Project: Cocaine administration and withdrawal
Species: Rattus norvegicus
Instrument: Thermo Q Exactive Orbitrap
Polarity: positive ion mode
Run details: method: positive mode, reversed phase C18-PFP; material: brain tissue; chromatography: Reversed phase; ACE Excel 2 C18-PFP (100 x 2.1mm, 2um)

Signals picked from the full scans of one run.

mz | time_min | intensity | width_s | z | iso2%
317.3 | 5.54 | 9.6e4 | 2 | - | -
677.8 | 5.54 | 9.2e4 | 2 | 1 | -
308.5 | 5.54 | 8.1e4 | 2 | - | -
679.3 | 5.54 | 5.5e4 | 2 | - | -
680.3 | 5.54 | 5.1e4 | 2 | 1 | -
615.4 | 5.54 | 4.3e4 | 1 | 1 | -
583.5 | 5.54 | 2.9e4 | 12 | - | -
906.2 | 5.54 | 2.8e4 | 5 | - | -
682.3 | 5.54 | 2.8e4 | 5 | - | -
303.4 | 5.54 | 6.1e4 | 2 | - | -
641.4 | 5.54 | 5.2e4 | 6 | - | -
544.3 | 5.54 | 5.2e4 | 4 | - | -
638.4 | 5.54 | 4.1e4 | 5 | - | -
692.3 | 5.54 | 3.2e4 | 4 | - | -
325.3 | 5.55 | 1.2e5 | 2 | 1 | -
502.4 | 5.55 | 1.1e5 | 3 | - | -
316.3 | 5.55 | 8.1e4 | 3 | - | -
300.4 | 5.55 | 7.8e4 | 3 | - | -
638.2 | 5.55 | 6.0e4 | 2 | 1 | -
355.3 | 5.55 | 3.6e4 | 4 | - | -
377.4 | 5.56 | 1.0e5 | 3 | - | -
422.2 | 5.56 | 4.4e4 | 3 | - | -
296.2 | 5.57 | 6.9e4 | 2 | - | -
335.3 | 5.57 | 6.3e4 | 3 | - | -
301.2 | 5.57 | 5.8e4 | 4 | - | -
333.2 | 5.57 | 4.0e4 | 3 | - | -
428.4 | 5.57 | 2.9e4 | 4 | - | -
427.3 | 5.58 | 5.3e4 | 3 | - | -
697.3 | 5.58 | 3.0e4 | 6 | - | -
297.3 | 5.58 | 2.9e4 | 5 | - | -
271.2 | 5.59 | 3.7e4 | 2 | - | -
234.1 | 5.59 | 3.4e4 | 5 | - | -
256.8 | 5.59 | 6.5e4 | 4 | - | -
455.5 | 5.59 | 4.6e4 | 13 | - | -
614.5 | 5.59 | 3.8e4 | 10 | - | -
398.2 | 5.61 | 5.7e4 | 3 | - | -
256.4 | 5.61 | 5.2e4 | 4 | - | -
403.4 | 5.61 | 3.6e4 | 4 | - | -
345.2 | 5.62 | 7.0e4 | 3 | - | -
341.1 | 5.62 | 5.5e4 | 3 | - | -
688.9 | 5.62 | 4.7e4 | 5 | - | -
547.4 | 5.62 | 4.7e4 | 3 | - | -
553.2 | 5.62 | 3.5e4 | 3 | - | -
887.6 | 5.62 | 3.4e4 | 11 | - | -
562.4 | 5.62 | 3.3e4 | 2 | - | -
464.4 | 5.62 | 3.2e4 | 4 | - | -
565.4 | 5.62 | 9.1e4 | 2 | - | -
346.2 | 5.62 | 8.3e4 | 4 | - | -
351.3 | 5.62 | 6.9e4 | 3 | - | -
342.2 | 5.62 | 6.1e4 | 3 | - | -
352.4 | 5.62 | 5.6e4 | 2 | - | -
567.3 | 5.62 | 4.5e4 | 3 | 1 | -
552.6 | 5.62 | 4.2e4 | 2 | - | -
689.3 | 5.62 | 4.0e4 | 7 | - | -
564.5 | 5.62 | 3.9e4 | 4 | - | -
752.5 | 5.62 | 3.5e4 | 3 | 1 | -
710.2 | 5.62 | 3.2e4 | 2 | - | -
905.9 | 5.62 | 3.1e4 | 11 | - | -
433.2 | 5.62 | 3.0e4 | 10 | - | -
745.6 | 5.62 | 3.0e4 | 4 | - | -
648.3 | 5.62 | 3.0e4 | 3 | - | -
463.3 | 5.62 | 2.9e4 | 5 | - | -
906.7 | 5.62 | 2.9e4 | 3 | - | -
344.3 | 5.63 | 1.0e5 | 3 | - | -
708.2 | 5.63 | 6.9e4 | 3 | 1 | -
336.4 | 5.63 | 6.0e4 | 3 | - | -
566.3 | 5.63 | 5.8e4 | 3 | - | -
563.3 | 5.63 | 5.2e4 | 3 | - | -
479.5 | 5.63 | 4.8e4 | 2 | - | -
687.7 | 5.63 | 4.8e4 | 8 | - | -
744.2 | 5.63 | 4.6e4 | 5 | - | -
714.4 | 5.63 | 3.9e4 | 7 | - | -
904.0 | 5.63 | 3.5e4 | 8 | - | -
712.1 | 5.63 | 3.1e4 | 2 | - | -
476.2 | 5.63 | 2.9e4 | 7 | - | -
282.5 | 5.64 | 5.0e4 | 12 | - | -
750.1 | 5.64 | 4.0e4 | 2 | - | -
714.2 | 5.64 | 3.3e4 | 13 | - | -
655.7 | 5.64 | 3.0e4 | 4 | 1 | -
635.4 | 5.64 | 2.9e4 | 13 | - | -
327.3 | 5.64 | 1.2e5 | 3 | 1 | -
344.9 | 5.64 | 8.4e4 | 3 | - | -
613.7 | 5.64 | 5.3e4 | 9 | - | -
305.4 | 5.64 | 4.8e4 | 3 | - | -
613.0 | 5.64 | 4.2e4 | 2 | - | -
682.9 | 5.64 | 4.1e4 | 2 | - | -
698.4 | 5.64 | 3.2e4 | 3 | - | -
925.7 | 5.64 | 3.0e4 | 8 | - | -
890.4 | 5.64 | 2.9e4 | 6 | - | -
608.3 | 5.65 | 1.1e5 | 29 | - | -
361.2 | 5.65 | 6.2e4 | 3 | - | -
363.2 | 5.65 | 4.3e4 | 5 | - | -
682.3 | 5.65 | 4.0e4 | 5 | - | -
359.3 | 5.65 | 3.4e4 | 5 | - | -
356.3 | 5.65 | 3.2e4 | 6 | - | -
362.2 | 5.65 | 3.1e4 | 11 | - | -
664.3 | 5.66 | 3.1e4 | 4 | - | -
733.6 | 5.67 | 4.8e4 | 1 | - | -
373.5 | 5.67 | 8.7e4 | 2 | - | -
337.3 | 5.68 | 1.2e5 | 3 | 1 | -
339.3 | 5.68 | 6.0e4 | 3 | - | -
665.5 | 5.68 | 5.1e4 | 2 | - | -
366.3 | 5.68 | 3.8e4 | 4 | - | -
303.4 | 5.68 | 3.5e4 | 4 | - | -
751.2 | 5.68 | 3.0e4 | 2 | - | -
331.3 | 5.69 | 4.8e4 | 3 | - | -
745.3 | 5.69 | 3.1e4 | 9 | - | -
954.7 | 5.69 | 3.0e4 | 4 | - | -
881.9 | 5.69 | 4.8e4 | 7 | - | -
616.7 | 5.69 | 4.2e4 | 3 | - | -
298.3 | 5.69 | 3.9e4 | 4 | - | -
663.5 | 5.69 | 3.1e4 | 19 | - | -
476.9 | 5.69 | 2.9e4 | 3 | - | -
554.5 | 5.69 | 2.9e4 | 5 | - | -
367.3 | 5.70 | 3.5e4 | 7 | - | -
104.2 | 5.71 | 6.9e4 | 2 | - | -
809.5 | 5.71 | 3.0e4 | 7 | - | -
380.6 | 5.72 | 1.3e5 | 2 | - | -
721.2 | 5.72 | 1.0e5 | 2 | 1 | 23
381.4 | 5.72 | 5.3e4 | 3 | - | -
288.9 | 5.72 | 5.3e4 | 7 | - | -
308.2 | 5.72 | 5.1e4 | 4 | - | -
268.6 | 5.72 | 3.3e4 | 10 | - | -
164.3 | 5.72 | 3.2e4 | 5 | - | -
361.3 | 5.73 | 4.4e4 | 4 | - | -
313.3 | 5.73 | 3.6e4 | 7 | - | -
440.2 | 5.73 | 3.3e4 | 3 | - | -
186.2 | 5.74 | 7.6e4 | 14 | - | -
737.8 | 5.74 | 6.4e4 | 5 | - | -
96.1 | 5.75 | 5.8e4 | 3 | - | -
324.2 | 5.75 | 4.9e4 | 2 | - | -
200.2 | 5.75 | 4.9e4 | 13 | - | -
283.2 | 5.75 | 4.3e4 | 6 | - | -
363.2 | 5.75 | 3.9e4 | 3 | - | -
300.2 | 5.75 | 1.0e5 | 3 | - | -
315.1 | 5.75 | 5.7e4 | 3 | - | -
288.5 | 5.75 | 4.3e4 | 10 | - | -
329.3 | 5.75 | 3.2e4 | 4 | - | -
332.1 | 5.77 | 4.9e4 | 5 | - | -
602.4 | 5.79 | 3.3e4 | 11 | - | -
129.2 | 5.79 | 3.3e4 | 22 | - | -
577.3 | 5.79 | 2.9e4 | 15 | - | -
844.4 | 5.80 | 8.5e4 | 10 | 1 | -
697.8 | 5.80 | 6.1e4 | 4 | - | -
659.6 | 5.80 | 4.3e4 | 6 | - | -
691.2 | 5.80 | 4.3e4 | 8 | - | -
408.6 | 5.81 | 6.1e4 | 3 | - | -
375.0 | 5.81 | 5.6e4 | 3 | - | -
591.3 | 5.81 | 4.6e4 | 6 | - | -
598.8 | 5.81 | 4.4e4 | 4 | - | -
598.2 | 5.81 | 4.4e4 | 4 | - | -
895.5 | 5.81 | 4.1e4 | 5 | - | -
600.5 | 5.81 | 4.1e4 | 4 | 1 | -
633.5 | 5.81 | 3.1e4 | 3 | - | -
365.3 | 5.81 | 3.1e4 | 14 | - | -
660.3 | 5.81 | 1.0e5 | 5 | 1 | -
665.5 | 5.81 | 7.9e4 | 9 | - | -
379.2 | 5.81 | 4.5e4 | 4 | - | -
903.7 | 5.81 | 4.4e4 | 6 | - | -
405.9 | 5.81 | 4.3e4 | 3 | - | -
689.4 | 5.81 | 4.0e4 | 5 | - | -
921.5 | 5.81 | 3.9e4 | 5 | - | -
284.4 | 5.81 | 3.7e4 | 4 | - | -
881.4 | 5.81 | 3.7e4 | 7 | - | -
634.3 | 5.81 | 3.5e4 | 5 | 1 | -
869.8 | 5.81 | 3.3e4 | 4 | - | -
909.5 | 5.81 | 3.3e4 | 7 | 1 | -
687.5 | 5.81 | 3.1e4 | 8 | - | -
592.4 | 5.81 | 3.1e4 | 5 | - | -
907.8 | 5.81 | 3.0e4 | 9 | - | -
370.5 | 5.82 | 6.8e4 | 3 | - | -
815.8 | 5.82 | 5.7e4 | 3 | 1 | -
416.6 | 5.82 | 4.7e4 | 4 | - | -
894.4 | 5.82 | 4.3e4 | 17 | - | -
389.2 | 5.82 | 3.3e4 | 8 | - | -
417.3 | 5.82 | 3.1e4 | 4 | - | -
794.2 | 5.82 | 3.0e4 | 7 | - | -
616.6 | 5.82 | 3.0e4 | 6 | - | -
640.1 | 5.83 | 5.2e4 | 12 | - | -
669.3 | 5.83 | 4.3e4 | 7 | - | -
849.6 | 5.83 | 3.4e4 | 8 | - | -
491.4 | 5.83 | 3.0e4 | 13 | - | -
648.6 | 5.83 | 2.9e4 | 4 | - | -
504.9 | 5.83 | 2.9e4 | 4 | - | -
932.5 | 5.83 | 2.9e4 | 9 | - | -
609.4 | 5.84 | 9.8e4 | 20 | - | -
642.1 | 5.84 | 9.4e4 | 6 | 1 | 29
373.0 | 5.84 | 7.3e4 | 3 | - | -
619.3 | 5.84 | 6.9e4 | 3 | - | -
620.5 | 5.84 | 6.8e4 | 2 | - | -
875.7 | 5.84 | 6.1e4 | 5 | 1 | -
884.7 | 5.84 | 4.5e4 | 4 | - | -
664.3 | 5.84 | 4.1e4 | 10 | - | -
703.3 | 5.84 | 4.0e4 | 6 | 1 | -
191.2 | 5.84 | 4.0e4 | 22 | - | -
647.6 | 5.84 | 3.9e4 | 5 | - | -
682.2 | 5.84 | 3.8e4 | 3 | - | -
625.3 | 5.84 | 3.4e4 | 3 | - | -
662.3 | 5.84 | 3.1e4 | 6 | - | -
899.8 | 5.84 | 3.1e4 | 5 | - | -
